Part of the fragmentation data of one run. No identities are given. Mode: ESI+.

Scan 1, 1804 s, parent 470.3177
256.978 = 53, 302.957 = 8, 325.189 = 13, 326.065 = 23, 339.415 = 12, 340.871 = 8, 371.861 = 9, 384.952 = 6, 394.091 = 3, 395.869 = 8, 402.011 = 100, 402.807 = 59, 409.318 = 7, 411.041 = 8, 411.817 = 15, 423.933 = 44, 424.998 = 17, 426.045 = 53, 430.868 = 6, 449.963 = 27, 451.871 = 88, 452.666 = 13

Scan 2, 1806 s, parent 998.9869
666.485 = 4, 667.557 = 44, 668.613 = 100, 669.596 = 91, 670.697 = 20, 671.653 = 13, 930.711 = 4, 981.744 = 14

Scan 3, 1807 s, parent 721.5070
283.331 = 26, 284.325 = 22, 305.000 = 5, 505.091 = 4, 526.056 = 11, 652.229 = 12, 652.891 = 100, 661.451 = 26, 662.719 = 9, 663.324 = 12, 675.054 = 9, 683.236 = 12, 685.046 = 12, 693.727 = 4

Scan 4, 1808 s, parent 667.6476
293.230 = 64, 311.269 = 11, 312.361 = 8, 354.317 = 6, 355.264 = 8, 375.321 = 5, 496.230 = 5, 510.964 = 5, 516.137 = 8, 530.915 = 10, 540.774 = 6, 581.996 = 14, 586.092 = 7, 598.800 = 100, 599.715 = 24, 607.197 = 19, 607.777 = 5, 620.847 = 35, 621.742 = 20, 623.871 = 5, 633.960 = 6, 649.539 = 9

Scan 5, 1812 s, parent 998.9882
666.733 = 7, 667.584 = 67, 668.581 = 100, 669.609 = 89, 670.686 = 21, 671.676 = 18, 930.817 = 4, 952.454 = 4, 981.866 = 9

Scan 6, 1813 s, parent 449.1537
235.969 = 100, 304.981 = 5, 320.144 = 4, 363.945 = 3, 380.985 = 35, 381.910 = 5, 389.065 = 4, 402.934 = 11, 404.771 = 7, 413.471 = 3, 430.510 = 8, 431.038 = 36, 433.093 = 7

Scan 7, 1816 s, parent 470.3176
256.840 = 83, 331.178 = 12, 363.052 = 7, 386.003 = 10, 388.867 = 5, 398.681 = 6, 400.858 = 6, 401.820 = 81, 402.849 = 37, 410.090 = 23, 410.904 = 41, 411.871 = 17, 413.925 = 15, 423.915 = 62, 424.953 = 10, 426.005 = 17, 434.677 = 6, 449.868 = 10, 450.406 = 5, 451.849 = 100, 452.717 = 10, 459.762 = 7

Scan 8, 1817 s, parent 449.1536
236.068 = 100, 239.180 = 5, 254.281 = 4, 255.187 = 4, 363.979 = 4, 364.727 = 3, 366.994 = 5, 381.003 = 35, 388.965 = 7, 390.845 = 6, 393.218 = 6, 402.962 = 7, 412.908 = 5, 431.056 = 23, 432.993 = 9

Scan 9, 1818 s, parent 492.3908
171.031 = 100, 254.248 = 5, 296.997 = 4, 298.017 = 5, 365.054 = 5, 406.822 = 3, 423.892 = 15, 425.004 = 19, 432.908 = 6, 436.084 = 3, 446.021 = 8, 446.924 = 10, 447.961 = 5, 450.959 = 3, 473.944 = 15, 474.915 = 24

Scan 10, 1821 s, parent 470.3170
251.853 = 7, 256.972 = 61, 314.187 = 9, 357.041 = 7, 363.985 = 14, 381.970 = 17, 385.769 = 6, 401.835 = 57, 402.834 = 43, 410.087 = 14, 410.896 = 20, 411.921 = 11, 423.981 = 100, 425.212 = 8, 426.070 = 26, 435.774 = 6, 442.684 = 6, 449.993 = 13, 451.819 = 88, 453.228 = 9

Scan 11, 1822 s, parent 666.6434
283.233 = 31, 293.299 = 22, 309.291 = 31, 311.314 = 45, 354.307 = 17, 428.418 = 5, 453.043 = 12, 564.781 = 7, 590.052 = 6, 597.668 = 14, 598.656 = 100, 605.687 = 15, 606.861 = 9, 608.683 = 6, 609.729 = 7, 610.493 = 19, 619.896 = 18, 643.872 = 5, 647.672 = 11, 648.199 = 11, 648.707 = 26, 649.264 = 6

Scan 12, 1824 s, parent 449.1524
234.900 = 3, 235.954 = 100, 364.937 = 6, 366.901 = 3, 380.890 = 28, 381.801 = 3, 388.951 = 7, 393.157 = 4, 403.107 = 20, 405.091 = 11, 408.006 = 3, 430.841 = 26, 431.501 = 10, 432.952 = 10, 439.404 = 7

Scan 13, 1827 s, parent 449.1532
236.022 = 100, 254.248 = 5, 255.029 = 3, 364.062 = 3, 365.079 = 3, 380.906 = 25, 389.099 = 3, 390.916 = 9, 402.954 = 10, 404.846 = 9, 413.175 = 4, 431.011 = 26, 433.006 = 12

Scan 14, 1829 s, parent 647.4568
283.341 = 11, 291.191 = 8, 297.317 = 8, 329.180 = 5, 347.159 = 9, 385.216 = 20, 441.213 = 100, 562.060 = 4, 578.873 = 20, 579.865 = 7, 586.681 = 4, 587.748 = 3, 591.295 = 44, 600.897 = 9, 601.801 = 4, 602.930 = 4, 628.440 = 3, 629.140 = 16, 630.098 = 8

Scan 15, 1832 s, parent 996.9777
666.643 = 66, 667.597 = 100, 668.580 = 15, 669.599 = 23, 979.879 = 4

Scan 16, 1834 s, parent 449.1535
235.975 = 100, 254.016 = 3, 319.802 = 6, 380.923 = 17, 402.810 = 5, 431.075 = 14, 432.941 = 8

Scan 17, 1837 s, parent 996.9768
666.568 = 47, 667.614 = 100, 668.657 = 16, 669.577 = 22, 979.627 = 12

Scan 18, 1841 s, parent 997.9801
666.669 = 25, 667.708 = 88, 668.591 = 100, 669.592 = 14, 670.271 = 8, 670.860 = 16, 925.819 = 4, 929.587 = 15, 951.838 = 9, 974.239 = 6, 980.877 = 7, 982.805 = 5

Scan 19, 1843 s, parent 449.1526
236.007 = 100, 254.279 = 5, 380.882 = 23, 388.924 = 6, 390.971 = 3, 393.328 = 4, 402.845 = 7, 431.181 = 26, 432.991 = 6

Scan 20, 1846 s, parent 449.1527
236.013 = 100, 380.836 = 29, 382.197 = 3, 393.264 = 4, 403.028 = 8, 404.972 = 3, 430.974 = 25, 432.997 = 6

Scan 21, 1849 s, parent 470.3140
257.028 = 98, 330.138 = 10, 342.905 = 10, 377.050 = 9, 394.142 = 20, 396.731 = 15, 401.968 = 52, 402.925 = 42, 409.963 = 37, 410.926 = 23, 412.920 = 34, 419.270 = 13, 424.057 = 100, 425.024 = 28, 425.848 = 35, 427.045 = 8, 428.830 = 11, 442.215 = 7, 451.713 = 86, 452.244 = 54, 452.837 = 34, 453.369 = 18

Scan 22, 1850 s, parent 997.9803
643.765 = 7, 666.517 = 58, 667.518 = 94, 668.091 = 4, 668.636 = 100, 669.614 = 28, 670.389 = 25, 670.957 = 6, 861.685 = 7, 871.818 = 4, 919.959 = 6, 929.588 = 21, 930.180 = 13, 949.042 = 6, 951.617 = 17, 964.688 = 10, 971.545 = 3, 980.721 = 12

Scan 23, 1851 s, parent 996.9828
666.523 = 38, 667.729 = 100, 668.545 = 6, 669.644 = 23, 928.527 = 11, 979.728 = 9

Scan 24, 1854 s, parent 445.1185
341.057 = 10, 376.991 = 15, 384.947 = 6, 387.002 = 5, 398.841 = 5, 400.846 = 3, 426.829 = 33, 428.904 = 100

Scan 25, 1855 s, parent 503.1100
221.132 = 8, 281.067 = 100, 340.972 = 9, 358.852 = 11, 372.838 = 27, 415.071 = 21, 434.976 = 8, 456.991 = 4, 458.968 = 5, 484.755 = 18

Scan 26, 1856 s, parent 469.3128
324.938 = 15, 339.034 = 7, 386.903 = 7, 400.801 = 100, 401.823 = 3, 422.966 = 18, 423.973 = 6, 427.782 = 4, 450.889 = 50, 451.775 = 10, 452.361 = 4

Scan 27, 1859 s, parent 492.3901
171.031 = 100, 344.788 = 8, 362.942 = 11, 364.890 = 24, 372.829 = 3, 378.977 = 15, 424.074 = 14, 424.968 = 30, 432.902 = 10, 445.973 = 6, 446.845 = 11, 448.014 = 3, 450.710 = 7, 473.881 = 35, 474.888 = 93

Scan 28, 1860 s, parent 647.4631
283.247 = 5, 347.181 = 4, 385.269 = 7, 441.316 = 45, 502.775 = 38, 503.792 = 6, 516.816 = 100, 517.956 = 6, 578.825 = 29, 579.864 = 6, 586.807 = 4, 591.420 = 21, 600.723 = 38, 601.853 = 13, 618.461 = 6, 628.687 = 17, 629.474 = 7, 638.812 = 6

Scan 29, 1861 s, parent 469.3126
310.905 = 11, 324.880 = 26, 336.094 = 3, 338.997 = 13, 354.815 = 3, 386.799 = 14, 400.854 = 100, 422.886 = 10, 423.767 = 7, 450.795 = 43, 451.961 = 10

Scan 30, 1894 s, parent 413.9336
199.132 = 10, 200.865 = 7, 214.909 = 4, 256.946 = 16, 285.313 = 11, 295.060 = 20, 301.212 = 41, 301.950 = 10, 342.676 = 9, 350.364 = 4, 354.091 = 4, 357.951 = 14, 366.996 = 15, 369.999 = 17, 371.727 = 3, 372.910 = 100, 391.194 = 23, 395.956 = 35

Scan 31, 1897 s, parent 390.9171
149.085 = 4, 228.863 = 100, 242.991 = 89, 246.998 = 40, 260.990 = 23, 344.967 = 18, 349.861 = 5, 361.682 = 4, 362.817 = 4, 373.052 = 9

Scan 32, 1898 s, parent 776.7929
516.991 = 13, 531.133 = 4, 632.778 = 42, 646.305 = 17, 646.863 = 100, 708.756 = 8, 730.846 = 9, 761.271 = 5, 767.957 = 13

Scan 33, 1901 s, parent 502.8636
221.043 = 4, 228.925 = 3, 280.994 = 43, 298.828 = 4, 341.071 = 6, 358.921 = 32, 372.820 = 100, 414.990 = 7, 456.937 = 7

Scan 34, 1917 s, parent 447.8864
234.958 = 5, 303.111 = 7, 347.329 = 4, 359.874 = 5, 379.825 = 5, 388.455 = 5, 401.917 = 24, 431.055 = 100, 432.111 = 29

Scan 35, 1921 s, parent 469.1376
297.091 = 4, 311.009 = 18, 324.865 = 11, 334.137 = 10, 370.091 = 5, 378.824 = 17, 386.888 = 57, 388.050 = 9, 400.409 = 48, 401.043 = 100, 411.091 = 4, 428.050 = 9, 434.455 = 5, 445.401 = 13, 446.455 = 4, 450.751 = 71, 454.915 = 21

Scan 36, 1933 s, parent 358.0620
189.048 = 12, 229.027 = 35, 268.950 = 10, 270.031 = 23, 298.069 = 100, 299.030 = 57, 311.980 = 34, 314.005 = 18, 320.000 = 21, 325.689 = 10, 328.231 = 10, 339.769 = 9, 340.329 = 22, 341.235 = 9, 342.182 = 4, 348.907 = 21

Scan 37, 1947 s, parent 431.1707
281.135 = 4, 340.972 = 20, 341.988 = 11, 342.934 = 100, 360.657 = 9, 384.923 = 4, 413.035 = 8

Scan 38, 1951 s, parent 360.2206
230.224 = 14, 271.000 = 6, 300.052 = 17, 301.000 = 7, 314.091 = 5, 315.091 = 5, 322.225 = 12, 339.780 = 12, 341.886 = 100, 342.788 = 38

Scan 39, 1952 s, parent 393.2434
243.091 = 3, 244.913 = 16, 248.818 = 4, 311.000 = 4, 324.877 = 100, 332.999 = 15, 346.781 = 8, 351.864 = 9, 375.109 = 60

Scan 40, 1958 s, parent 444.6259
228.796 = 9, 230.964 = 18, 281.913 = 6, 284.781 = 4, 289.041 = 4, 309.226 = 5, 355.142 = 4, 356.131 = 3, 358.950 = 3, 375.713 = 10, 384.867 = 4, 397.892 = 41, 399.225 = 9, 415.446 = 8, 425.869 = 4, 427.011 = 11, 429.056 = 100, 435.316 = 5

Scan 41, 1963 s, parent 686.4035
267.830 = 13, 341.178 = 10, 343.098 = 19, 355.088 = 11, 357.016 = 18, 428.894 = 33, 430.075 = 19, 431.044 = 100, 480.408 = 5, 584.314 = 4, 603.960 = 5, 655.724 = 11, 667.771 = 6

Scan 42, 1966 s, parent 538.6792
281.138 = 5, 282.224 = 5, 283.033 = 46, 325.000 = 4, 451.418 = 8, 453.690 = 6, 470.959 = 7, 478.889 = 18, 488.494 = 9, 495.946 = 7, 505.102 = 30, 520.045 = 6, 520.916 = 100, 521.807 = 11

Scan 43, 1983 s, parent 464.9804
171.074 = 100, 171.909 = 7, 302.775 = 14, 380.227 = 13, 397.091 = 6, 404.686 = 10, 417.182 = 5, 419.051 = 66, 446.894 = 57, 454.189 = 20

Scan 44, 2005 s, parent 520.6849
281.097 = 100, 282.071 = 75, 304.949 = 8, 348.874 = 9, 374.905 = 15, 437.364 = 4, 453.011 = 28, 474.671 = 8, 475.768 = 10, 499.909 = 3, 502.169 = 17, 502.771 = 8, 503.405 = 8, 504.150 = 44

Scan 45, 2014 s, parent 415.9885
177.226 = 7, 203.091 = 3, 316.857 = 7, 327.045 = 39, 327.987 = 100, 331.245 = 6, 333.863 = 8, 347.862 = 10, 354.364 = 3, 356.005 = 18, 356.721 = 10, 373.948 = 7, 397.816 = 15, 400.241 = 17

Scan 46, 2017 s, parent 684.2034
280.951 = 7, 341.111 = 31, 355.111 = 25, 429.022 = 100, 666.860 = 5

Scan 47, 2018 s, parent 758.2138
281.075 = 100, 341.139 = 6, 355.012 = 9, 415.023 = 24, 429.051 = 19, 502.782 = 25, 503.351 = 9, 650.690 = 5, 711.646 = 11, 739.862 = 5

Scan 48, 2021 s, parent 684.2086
266.934 = 7, 341.101 = 34, 355.087 = 21, 428.922 = 100, 444.910 = 3, 502.955 = 4

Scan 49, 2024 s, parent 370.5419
147.130 = 13, 148.182 = 5, 159.864 = 9, 206.947 = 10, 236.139 = 14, 281.086 = 73, 281.862 = 90, 302.912 = 26, 311.922 = 55, 324.909 = 5, 326.005 = 16, 326.994 = 22, 328.008 = 31, 329.123 = 56, 334.091 = 5, 352.086 = 70, 352.811 = 25, 355.048 = 100

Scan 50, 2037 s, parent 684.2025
220.980 = 4, 267.018 = 5, 341.096 = 34, 355.068 = 16, 428.987 = 100, 637.958 = 5

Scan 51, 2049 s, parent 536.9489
281.097 = 65, 282.024 = 14, 298.822 = 5, 468.859 = 3, 490.829 = 7, 502.529 = 10, 503.081 = 12, 503.868 = 10, 518.864 = 100, 520.052 = 36

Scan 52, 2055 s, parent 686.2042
342.019 = 19, 342.960 = 41, 354.853 = 5, 356.207 = 15, 357.195 = 22, 428.962 = 58, 430.002 = 70, 431.105 = 100, 505.232 = 4, 508.036 = 7, 617.682 = 5, 668.545 = 7

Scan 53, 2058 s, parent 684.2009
267.006 = 3, 281.033 = 3, 341.036 = 37, 355.097 = 22, 428.930 = 100, 444.934 = 4

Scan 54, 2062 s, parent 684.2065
341.102 = 22, 355.067 = 16, 428.896 = 100

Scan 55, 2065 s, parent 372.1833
147.076 = 8, 235.868 = 5, 241.912 = 7, 243.048 = 5, 274.136 = 5, 283.871 = 6, 303.038 = 6, 312.307 = 15, 326.826 = 8, 353.311 = 13, 353.934 = 26, 354.859 = 15, 355.999 = 100

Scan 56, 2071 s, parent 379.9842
236.044 = 100, 317.000 = 4, 334.014 = 85, 337.000 = 4, 361.222 = 11, 361.751 = 48, 362.324 = 12

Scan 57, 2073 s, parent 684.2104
206.991 = 3, 221.095 = 4, 341.040 = 28, 354.931 = 27, 428.426 = 6, 429.056 = 100, 444.947 = 3, 623.822 = 3, 666.814 = 4

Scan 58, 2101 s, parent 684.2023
341.070 = 25, 355.093 = 18, 429.028 = 100, 502.889 = 5

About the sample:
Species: Mus musculus
MS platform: LTQ-FT Thermo Scientific
Study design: Lipid droplets were isolated from hepatocytes of mice that were fed normal chow, fasted, or fed a high-fat diet. Lipidomic profiles of triacylglycerols and phospholipids were compared to see how nutritional stress changes the lipid droplet lipidome.
Preparation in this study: Lipid droplets isolated from mouse liver, lipids extracted, diluted 1:50 for TG and 1:3 for phospholipids; reverse-phase C18 UHPLC (Hypersil GOLD) with positive ESI on LTQ-FT Ultra.
This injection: material: hepatocyte lipid droplets; method: TG positive mode LC-MS, LTQ ion trap; genotype: wild type; treatment: fed normal chow diet
Dataset: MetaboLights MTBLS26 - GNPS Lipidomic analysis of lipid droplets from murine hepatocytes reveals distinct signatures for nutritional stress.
